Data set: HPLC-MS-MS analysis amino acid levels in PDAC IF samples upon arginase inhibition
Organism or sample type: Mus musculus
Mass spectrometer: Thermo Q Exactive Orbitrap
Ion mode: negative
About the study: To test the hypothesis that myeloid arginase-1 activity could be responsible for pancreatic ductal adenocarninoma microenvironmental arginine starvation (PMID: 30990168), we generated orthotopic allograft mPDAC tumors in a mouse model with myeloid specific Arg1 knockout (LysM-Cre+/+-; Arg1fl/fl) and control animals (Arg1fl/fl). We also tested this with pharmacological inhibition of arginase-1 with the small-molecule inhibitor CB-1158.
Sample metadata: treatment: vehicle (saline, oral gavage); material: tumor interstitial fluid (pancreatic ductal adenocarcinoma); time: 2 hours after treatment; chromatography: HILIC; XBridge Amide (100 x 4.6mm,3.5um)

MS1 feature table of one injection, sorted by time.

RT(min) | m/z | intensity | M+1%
4.73 | 353.0736 | 5.0e4 | -
4.73 | 226.8302 | 4.9e4 | -
4.73 | 329.0798 | 2.5e4 | -
4.75 | 225.9267 | 1.2e5 | -
4.75 | 226.8013 | 1.1e5 | -
4.75 | 125.9001 | 5.3e4 | -
4.75 | 465.1666 | 5.0e4 | -
4.75 | 256.9706 | 4.7e4 | -
4.75 | 192.8564 | 2.8e4 | -
4.75 | 353.2335 | 2.5e4 | -
4.75 | 120.0568 | 2.1e4 | -
4.75 | 146.9601 | 2.0e4 | -
4.78 | 129.0609 | 3.8e4 | -
4.80 | 401.2413 | 6.9e4 | -
4.80 | 145.0872 | 2.6e4 | -
4.80 | 150.0020 | 2.0e4 | -
4.83 | 303.0723 | 2.2e5 | 14
4.83 | 288.1566 | 1.3e5 | -
4.83 | 487.3060 | 7.5e4 | -
4.83 | 125.9003 | 7.5e4 | -
4.83 | 134.8889 | 4.3e4 | -
4.83 | 489.3031 | 2.7e4 | -
4.83 | 268.7786 | 2.6e4 | -
4.83 | 262.1410 | 2.6e4 | -
4.83 | 205.0354 | 2.2e4 | -
4.83 | 89.0558 | 1.9e4 | -
4.85 | 169.8341 | 1.2e5 | -
4.85 | 167.8369 | 1.1e5 | -
4.85 | 89.0020 | 1.9e4 | -
4.85 | 133.0408 | 1.8e4 | -
4.88 | 136.8632 | 6.2e4 | -
4.88 | 171.8317 | 5.9e4 | -
4.88 | 169.0409 | 2.2e4 | -
4.90 | 186.1138 | 2.1e4 | -
4.92 | 66.0113 | 2.2e4 | -
4.92 | 150.9980 | 1.9e4 | -
4.95 | 158.9392 | 5.8e5 | -
4.95 | 159.9393 | 9.4e4 | -
4.95 | 161.9137 | 6.9e4 | -
4.95 | 134.8896 | 6.0e4 | -
